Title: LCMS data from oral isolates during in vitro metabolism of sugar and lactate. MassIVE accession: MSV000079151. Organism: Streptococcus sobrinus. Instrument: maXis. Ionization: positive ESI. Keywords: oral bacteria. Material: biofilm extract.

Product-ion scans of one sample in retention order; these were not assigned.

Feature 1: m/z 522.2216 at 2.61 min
strong (>30%): 318.1283
medium (5-30%): 143.0808 319.1306 522.2197 171.0747 120.0802 320.1343 170.0423 177.1011 189.0851 215.1419 187.0665 205.1034 300.1246 438.5363 445.0703 457.2145 148.0608 382.1615 444.4995 115.0860 376.1203

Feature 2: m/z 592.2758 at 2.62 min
strong (>30%): 242.1129 388.1818 592.2747 517.2420 171.0756 389.1852 446.2020 143.0800
medium (5-30%): 177.0957 243.1110 225.1066 214.1163 147.0725 313.1579 347.1697 350.1239 543.5154 553.2679 129.1013 136.0926 375.1598 500.1670

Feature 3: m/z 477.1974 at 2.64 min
strong (>30%): 477.1951
medium (5-30%): 281.0731 266.1098 235.0677 263.0648 378.1203 379.1278 232.1176 444.1219 475.2793 140.0625 143.0825 204.8839 286.1439 400.6674 138.0532 237.1233 304.0735 414.1812 433.1807 257.9787 382.7102

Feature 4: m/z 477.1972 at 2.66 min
strong (>30%): 251.0821 477.1922
medium (5-30%): 252.0851 378.1257 237.1197 431.2195 254.0651 358.1383 422.1346 467.6782 307.9692 229.0954 421.6686 138.0511 286.1169 433.1434 421.1906 147.0832 259.9355 390.7017 237.0709 271.1230

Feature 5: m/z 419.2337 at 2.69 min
strong (>30%): 334.1783 334.6777
medium (5-30%): 143.1168 400.2283 335.1778 171.1113 329.1964 171.0778 419.2306 144.1197 143.0809 155.0804 312.1682
weak (<5%): 335.6870 255.1441 141.1001 158.0944 383.2053 339.1705 127.0855 256.1408 393.1681

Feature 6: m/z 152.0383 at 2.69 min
strong (>30%): 150.1272 135.1022 134.0975
medium (5-30%): 120.0828 136.1077 103.0502 122.0216
weak (<5%): 110.9771

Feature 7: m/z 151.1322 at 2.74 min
strong (>30%): 135.1031 134.0963 151.1296
medium (5-30%): 120.0815 132.0099 136.1072 110.0087 119.0695 137.0274 107.0459 107.0726 134.0548 103.0522 121.0868
weak (<5%): 106.0700

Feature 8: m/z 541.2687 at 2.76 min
strong (>30%): 469.2370 470.2417 485.2373 370.1693 242.1108 169.0988
medium (5-30%): 171.0795 532.2594 218.1139 526.2628 466.2090 116.0744 268.1257 535.8773 530.7344 188.0985 228.0933 348.1380 496.7588 408.6724 127.0838 129.0673

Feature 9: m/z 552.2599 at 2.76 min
strong (>30%): 552.2549 155.0791 171.0744 322.1041 488.2321 550.7089 242.1141
medium (5-30%): 427.4874 469.2394 268.1352 541.0588 507.7125 249.0809 383.1970 485.2310 330.1299 447.2266 155.0964 454.2488 480.2381 481.4688 100.0818

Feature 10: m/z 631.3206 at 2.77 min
strong (>30%): 631.3116
medium (5-30%): 187.0684 226.1186 283.1354 628.2618 557.2335 629.2665 272.1680 629.7448 411.1465 198.1322 159.0795 483.2099 274.1396 537.2697 258.1031 442.7138 317.1487 417.1162 141.0658 315.1227 512.1528

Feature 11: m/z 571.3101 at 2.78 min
strong (>30%): 230.1123 571.3018 215.1398 231.1158 197.1260
medium (5-30%): 329.1872 213.0876 506.1892 477.6860 288.0998 259.1339 359.1559 527.7725 568.2764 168.0614 228.0993 480.2296 538.2574 127.0854 130.0528 320.1256 401.1559

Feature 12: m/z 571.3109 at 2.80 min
strong (>30%): 230.1118 215.1385
medium (5-30%): 311.1637 187.1045 231.1143 167.1185 524.6727 410.1344 474.5205 252.1023 313.0085 564.7271 499.2240 529.5938 231.0788 212.1468 568.7330 277.0736 484.6798 238.1170 562.7756 569.6422

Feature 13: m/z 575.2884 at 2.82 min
strong (>30%): 311.1701 575.2833 483.2161 339.1629 566.2776 396.1891 554.3010
medium (5-30%): 334.1792 566.7825 484.2167 340.1740 465.2062 143.1166 484.7297 255.1438 312.1700 455.2232 171.0746 145.0589 249.1442 497.2785 455.7382

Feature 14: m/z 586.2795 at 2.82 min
strong (>30%): 586.2750
medium (5-30%): 575.2844 575.7832 566.2906 477.2044 175.1186 396.1877 571.7816 483.2157 187.0685
weak (<5%): 312.1651 566.7815 339.1606 311.1753 342.1744 497.2805 297.1188 566.2786 584.2748 171.0750 502.2567 158.0950

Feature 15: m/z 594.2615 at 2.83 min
strong (>30%): 594.2609 579.7465
medium (5-30%): 549.7347 570.7385 579.2517 571.2383 550.2193 567.2377 549.2354 416.7140 588.7599 581.7228 492.1964 430.6950 571.7482 580.7614 388.2392 505.2092 550.7343 102.0526 453.1834 379.1446

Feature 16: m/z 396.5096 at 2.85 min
strong (>30%): 333.1382 325.7477 323.1290 380.1606 382.7999 385.6945 388.1725 247.0936 116.0723 335.1354 347.9860 371.1540 356.8177 143.0792 219.0890 291.1107 311.1382 313.1282 318.8060 394.6595 112.0111 363.2105

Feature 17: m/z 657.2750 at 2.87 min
strong (>30%): 332.1443
medium (5-30%): 657.2695 655.3346 185.0921 333.1442 171.0714 485.2294 157.0991 235.0914 268.1286 169.1028 334.1462 236.0944 175.0865 639.2640 482.2186 298.1407 227.1057 316.1713 622.2402 251.1299 325.1405

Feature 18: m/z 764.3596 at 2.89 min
strong (>30%): 260.1219 764.3525
medium (5-30%): 171.0770 261.1270 272.1235 541.2490 188.1034 398.2014 155.0857 399.2072 374.2099 513.2747 739.9709 186.0742 454.1643 147.0833 262.1252 671.7233 523.2423 762.3752 143.0808 421.1908

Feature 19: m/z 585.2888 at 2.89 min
strong (>30%): 399.2231 229.1537 171.0766 585.2913
medium (5-30%): 400.2261 155.0818 286.1749 517.5628 132.0646 159.0749 318.1312 374.1391 293.1448 529.7404 387.1029 470.6657 143.0944 169.0666 544.4159 582.3030 187.0745 558.0101

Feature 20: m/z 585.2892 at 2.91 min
strong (>30%): 399.2220 229.1542 585.2828 171.0754 286.1760
medium (5-30%): 155.0809 269.1409 212.0993 400.2248 567.2599 339.1219 360.6586 350.1276 159.0781 449.6795 234.9612 483.8037 230.1589 573.7580 367.1352 141.0675 183.1456

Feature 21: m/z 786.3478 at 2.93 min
strong (>30%): 786.3456
medium (5-30%): 171.0701 561.2246 285.1607 706.9378 417.8359 527.2231 650.9348 757.8099 378.1764 659.2811 262.0542 444.2016 139.0899 499.1704 658.2794 371.1734 507.7396 368.1693 520.6914 167.1287 303.1130

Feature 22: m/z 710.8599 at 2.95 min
strong (>30%): 710.8533
medium (5-30%): 256.1280 183.1498 486.2613 211.1034 632.9589 587.1494 398.2252 373.1117 432.2043 475.7869 696.2944 401.6780 508.5514 581.1993 594.3033 401.1716 586.7444 606.7542 622.0213 663.9313 600.7296

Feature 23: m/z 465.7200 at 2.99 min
strong (>30%): 465.7187
medium (5-30%): 229.1512 189.0832 268.1362 448.2121 459.9036 155.0840 261.0597 255.1289 396.8228 280.0763 395.1437 420.1702 390.1689 120.0794 428.1995 421.5175 437.6990 185.1712 463.2600 281.9044 324.1476

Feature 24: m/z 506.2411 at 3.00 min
strong (>30%): 187.1073 413.2019 244.1277 187.0676
medium (5-30%): 339.1630 487.2514 188.1094 396.1830 450.5395 141.0622 412.2141 343.2042 497.7423 430.2258 384.6945 141.1025 299.0520 300.1129 357.1420 492.1875 350.6827 498.5704

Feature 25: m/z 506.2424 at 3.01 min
strong (>30%): 187.1073 487.2472 244.1298 171.0740 506.2431 169.0953 155.0800 404.1996
medium (5-30%): 245.1370 497.2282 159.0780 414.2069 488.2617 187.0709 450.5433 343.1975 141.0678 476.1692 223.0778 450.2168 227.1236 484.2312

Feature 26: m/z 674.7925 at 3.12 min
strong (>30%): 503.2439 244.1304 270.1441 171.0760 185.0926 341.1776 412.2543 501.2190 504.2487 674.7902
medium (5-30%): 271.1458 172.0789 173.0896 260.1255 440.2453 269.0233 242.1501 505.2464 398.2012 316.1711 272.1496 533.1396

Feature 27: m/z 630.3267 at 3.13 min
strong (>30%): 630.3226 244.1281
medium (5-30%): 245.1284 240.1343 147.0761 369.1912 627.3660 129.1002 227.1049 387.1963 304.1688 197.1295 456.2515 217.1286 222.1219 621.7980 198.1210 359.2069 250.0901 185.1062 461.1505 628.3664

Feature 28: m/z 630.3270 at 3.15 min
strong (>30%): 630.3222 244.1284
medium (5-30%): 147.0770 369.1897 240.1333 312.1956 304.1624 129.1035 227.1027 337.1763 245.1280 621.2983 391.2029 314.1679 167.1166 413.2112 370.1897 524.1621 587.8876 131.0533 387.2016 327.7369

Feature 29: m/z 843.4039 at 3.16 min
strong (>30%): 843.3989 414.1930 835.3865 778.3731 511.2485
medium (5-30%): 511.2341 779.3741 681.3104 244.1249 791.4240 565.5974 108.0821 525.2197 643.6638 805.8901 835.1846 501.2200 219.1095 569.2739 634.8231 502.7473 415.2041

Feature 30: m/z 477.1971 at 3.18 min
strong (>30%): 477.1932 231.0728 233.1296 475.2495
medium (5-30%): 169.1324 279.1303 378.1302 136.0753 363.0967 197.1284 177.0988 415.8611 249.0851 456.2319 376.1855 435.2002 337.1311 210.1157 384.6867 425.2041 150.0352 374.1461

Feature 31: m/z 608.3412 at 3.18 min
strong (>30%): 608.3361
medium (5-30%): 155.0793 244.1323 240.1702 422.2342 187.1090 183.1457 337.2220 317.1096 264.1331 127.0858 394.2417 215.1409 351.0853 606.7347
weak (<5%): 245.1369 394.1711 334.0759 590.3125 411.1384 226.1154 246.9309

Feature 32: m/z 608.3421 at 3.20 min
strong (>30%): 608.3389 155.0811 183.1446
medium (5-30%): 337.2222 127.0869 169.1312 171.0744 244.1645 253.1428 297.1929 606.3013 211.1439 451.1028 252.1328 606.0583 215.1243 478.2174 544.7965 325.1839 606.7249 517.7505 244.1334

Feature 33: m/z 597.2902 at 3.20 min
strong (>30%): 229.1527 597.2851 209.0928 230.1569
medium (5-30%): 439.1883 340.1819 186.0860 369.1463 241.0789 552.2869 197.0943 213.0847 488.1866 466.7446 183.1479 283.1890 372.6814 439.0740 187.1125 578.6833 543.1348 581.6697

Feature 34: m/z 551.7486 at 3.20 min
strong (>30%): 229.1548 551.7460 189.0862 549.2341
medium (5-30%): 240.0981 369.1309 258.1019 244.1263 450.7288 549.7324 241.0792 230.1517 400.1798 475.1751 503.8456 403.1193 501.2025 225.1693 446.4862 243.1068 430.1786 533.2868

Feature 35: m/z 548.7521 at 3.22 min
strong (>30%): 229.1560 369.1397 548.7448 230.1582
medium (5-30%): 129.0645 241.0826 243.1106 531.7189 532.2305 539.7544 258.1073 540.2311 443.7253 183.1473 242.0839 181.0971 546.3073 226.0815 546.7385 209.1015 339.2026 412.1802

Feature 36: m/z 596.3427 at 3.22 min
strong (>30%): 596.3396
medium (5-30%): 229.1522 215.1391 169.1318 382.2040 226.1185 325.1904 272.1589 170.1348 297.1935 254.1487 468.2801 383.2032 311.1696 240.1310
weak (<5%): 255.1306 593.3094 494.6587 557.2181 266.1130 213.0976 575.2272

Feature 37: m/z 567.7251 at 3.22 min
strong (>30%): 567.7194 471.2175
medium (5-30%): 454.1366 521.1356 529.7608 325.1014 432.1375 171.0842 241.0866 424.1087 462.6630 454.1938 565.7623 374.1236 412.1277 474.8933 493.2373 155.0800 229.1286 494.2368 211.1093 558.9059

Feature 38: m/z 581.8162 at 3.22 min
strong (>30%): 581.8109 496.7620 344.1852 171.0748 143.0801 155.0805 497.2632 226.1188 579.7194 217.1139 438.2279 250.1563 560.7168 278.1645 579.2820
medium (5-30%): 229.1581 115.0902 459.6987 171.1092 412.2530 190.0917 579.3442

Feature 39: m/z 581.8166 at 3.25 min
strong (>30%): 581.8126 496.7600 497.2605
medium (5-30%): 556.3025 143.1167 143.0799 578.7714 493.7157 183.1495 555.2865 171.0772 171.1111 416.2001 410.2473 184.1543 497.7588 498.2569 268.1331 268.1655 425.2215 155.0791 325.1995

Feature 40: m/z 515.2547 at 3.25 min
strong (>30%): 437.2085 515.2501
medium (5-30%): 437.7066 129.1005 187.1045 438.2033 485.2713 244.1320 157.0964 486.2727 443.1871 438.7130 372.6852 365.8474 504.7931 513.5860 293.1345 372.1874 405.1397 168.0149 471.2485 238.1015

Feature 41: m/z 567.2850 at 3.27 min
strong (>30%): 471.2163 567.2768 535.2916 284.1268 565.7552 422.1962 397.1912 172.0789 558.7671 268.1298 143.1172 171.0765 171.1098 455.2192 530.2665 472.2076 155.0778 186.0858 529.7621 187.0733 380.2147 482.2342

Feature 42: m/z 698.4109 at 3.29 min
strong (>30%): 698.4094 211.1421 183.1487 312.1891 217.1179 528.2988
medium (5-30%): 482.2976 318.1641 391.1463 212.1471 695.8044 155.0807 300.1528 695.3256 696.3455 424.2286 694.9637 365.2120 208.1089 218.1198 611.4203 292.1165

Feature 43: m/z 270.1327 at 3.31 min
strong (>30%): 270.1296
medium (5-30%): 257.1291 256.1185 199.0268 259.1115 172.1181 194.0772 251.0889 229.1526 261.1368 268.0971 150.0889 226.0721 157.0470 181.0857 213.1702 126.9530 226.9437 237.1045 195.0989 229.0322 222.1632

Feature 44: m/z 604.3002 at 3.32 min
strong (>30%): 604.2934 136.0747 602.7363 169.1317
medium (5-30%): 227.1057 233.1292 197.1260 509.7742 245.1056 293.9528 387.9333 584.3655 301.1247 399.2647 147.0759 187.0707 193.0583 525.1969 440.1798 489.2295 509.2932 534.8506

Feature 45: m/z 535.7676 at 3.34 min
strong (>30%): 457.7165 458.2161
medium (5-30%): 433.7253 327.2243 120.0837 143.0807 486.1967 301.1516 396.1333 467.2360 381.1817 525.2727 297.1930 401.1519 320.1470 343.0953 132.0691 353.1392 447.2309 532.2350 210.9040 294.1439

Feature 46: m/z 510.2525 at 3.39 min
strong (>30%): 429.2049 510.2455 429.7081 507.2502 474.2065
medium (5-30%): 129.1002 507.7509 314.1710 508.2493 346.1507 116.0680 409.6588 439.5320 277.7762 191.0779 499.4683 406.7115 430.2104 230.1328 381.1778 450.7310 256.1567

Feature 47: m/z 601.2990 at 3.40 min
strong (>30%): 508.2644 601.2932 244.1654 414.2311 508.7619 285.1204 171.0741 509.2645
medium (5-30%): 143.0801 541.2317 342.1574 474.1988 141.0655 597.3202 447.8414 502.1227 129.0967 376.0893 301.1873 599.2516 226.1170 427.2244

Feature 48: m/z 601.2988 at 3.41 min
strong (>30%): 508.2637 601.2955 414.2303 159.0742 508.7659
medium (5-30%): 171.0789 244.1634 285.1177 187.0715 415.2361 141.0666 268.1338 245.1618 557.2526 257.1642 499.7427 367.1428 585.2626 181.0830 246.1653 127.0899 225.0797

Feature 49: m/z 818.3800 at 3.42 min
strong (>30%): 183.1467 217.1182 505.1777 761.3422 129.0606 368.2113 766.5403 414.1138 424.1938 664.2443 810.3985 395.1817 196.0981 244.1306 787.8337 529.7814 651.2953 296.1098 664.7471 738.4264 800.2046 644.5982

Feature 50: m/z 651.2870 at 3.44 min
strong (>30%): 651.2792
medium (5-30%): 171.0754 585.2498 558.2443 483.2147 189.0833 649.3276 205.0834 640.8019 337.1093 201.1156 481.2800 452.1941 622.0438 415.1758 127.0899 400.2037 589.7518 637.9609 326.1572 169.1001 628.3312

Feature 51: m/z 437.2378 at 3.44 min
strong (>30%): 437.2327
medium (5-30%): 159.0743 329.1400 173.0974 389.1769 419.2446 279.1119 392.1743 396.1888 323.0977 344.6564 381.1623 429.2093 189.0805 139.0806 187.0734 378.1620 376.1781 400.8569 212.0327 288.1517 302.1422

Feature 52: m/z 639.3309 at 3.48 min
strong (>30%): 639.3254 496.7538 353.2242 612.3118 268.1303
medium (5-30%): 595.2709 613.3225 555.2900 556.2773 585.2612 183.1451 586.2661 396.1869 637.3177 450.0762 595.0023 157.1005 248.1458 548.6681 414.4783 357.1408 490.6609

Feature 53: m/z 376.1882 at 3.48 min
strong (>30%): 216.0876
medium (5-30%): 217.0909 310.1313 299.2928 372.7928 355.1053 335.9701 124.9963 358.0930 265.9442 348.1529 150.0596 211.0282 240.0524 243.0930 293.1617 298.2746 349.0446 177.0060 221.0374 302.1400 311.9635

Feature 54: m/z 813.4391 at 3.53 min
strong (>30%): 813.4302 312.1906
medium (5-30%): 217.1183 318.1642 529.3069 187.0694 528.3059 211.1438 294.1773 313.1955 498.2467 597.3189 183.1484 274.1396 184.1553 199.1081 643.9879 159.0764 807.3845 218.1178 383.1882 773.3657

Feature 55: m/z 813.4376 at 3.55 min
strong (>30%): 813.4303 312.1903 217.1187
medium (5-30%): 211.1441 318.1652 183.1486 528.3043 427.2079 218.1209 559.2260 810.8726 597.3234 394.1890 419.1795 268.1611 383.1895 441.1283 313.1923 548.2722 651.3056 779.2604 420.2151

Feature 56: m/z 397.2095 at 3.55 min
strong (>30%): 116.0694
medium (5-30%): 395.1852 117.0731 366.9921 99.0710 282.1367 369.1044 189.0915 181.0992 385.8470 397.2058 346.9917 224.1015 353.6706 131.0041 228.1055 282.1653 166.0243 230.1540 368.0167 141.0673 170.0643

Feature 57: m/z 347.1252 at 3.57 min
strong (>30%): 347.1238
medium (5-30%): 286.1051 301.1166 337.1789 213.0948 105.0335 325.1303 302.1161 110.0775 185.0034 259.1036 340.8138 323.1596 110.0587 242.1075 227.1208 239.1593 334.1053 153.0733 177.0751 197.0385 262.0157

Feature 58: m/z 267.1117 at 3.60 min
strong (>30%): 267.1109
medium (5-30%): 120.0805 185.0756 101.0199 174.0846 144.9167 166.0961 154.9355 223.0868 238.1478 113.9594 208.1128 211.7634
weak (<5%): 181.0376 249.0968 199.0270 250.9692 189.0943 265.1888 144.0817 206.0251 143.0754

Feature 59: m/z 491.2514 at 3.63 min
strong (>30%): 263.1381
medium (5-30%): 264.1405 155.0792 343.1889 392.1744 260.1214 177.1005 201.1195 491.2475 489.2558 229.1182 220.1449 307.1073
weak (<5%): 334.1852 188.0994 450.5368 482.1201 471.6722 250.1816 333.0801 442.5381 120.0797

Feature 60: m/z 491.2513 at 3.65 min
strong (>30%): 263.1385
medium (5-30%): 264.1404 374.2160 489.2642 469.5480 431.1907 475.2100 202.1265 121.0825 284.1041 390.1838 269.1148 116.0659 445.2529 246.1061 301.1551 120.0786 183.1538 229.1157 373.4157 451.5427 127.0832

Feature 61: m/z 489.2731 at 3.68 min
strong (>30%): 489.2706 136.0759 263.1385 279.1322
medium (5-30%): 233.1269 280.1396 264.1364 120.0786 263.0798 184.1517 329.1892 169.1727 384.1600 175.1154 445.0620 480.2079 243.0404 346.1627 431.1742 378.1864 427.1997 181.0938

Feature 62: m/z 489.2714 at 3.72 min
strong (>30%): 489.2669 233.1289
medium (5-30%): 376.8310 309.8583 323.9185 330.1772 407.4346 414.1019 430.1831 464.7436 376.1861 460.7151 486.8818 277.0638 309.0181 333.1565 345.1371 347.6855 417.3115 482.2250 209.0959 401.1521

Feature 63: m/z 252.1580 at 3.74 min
strong (>30%): 252.1549
medium (5-30%): 121.1056 193.0832 210.9445 250.0997 232.1358 171.0649 236.1555 232.9522 150.0206 194.0939 174.0242 188.9410 185.9927 212.9465 209.2166 147.0808 161.0590 162.9740 250.1374 203.0280 229.0653
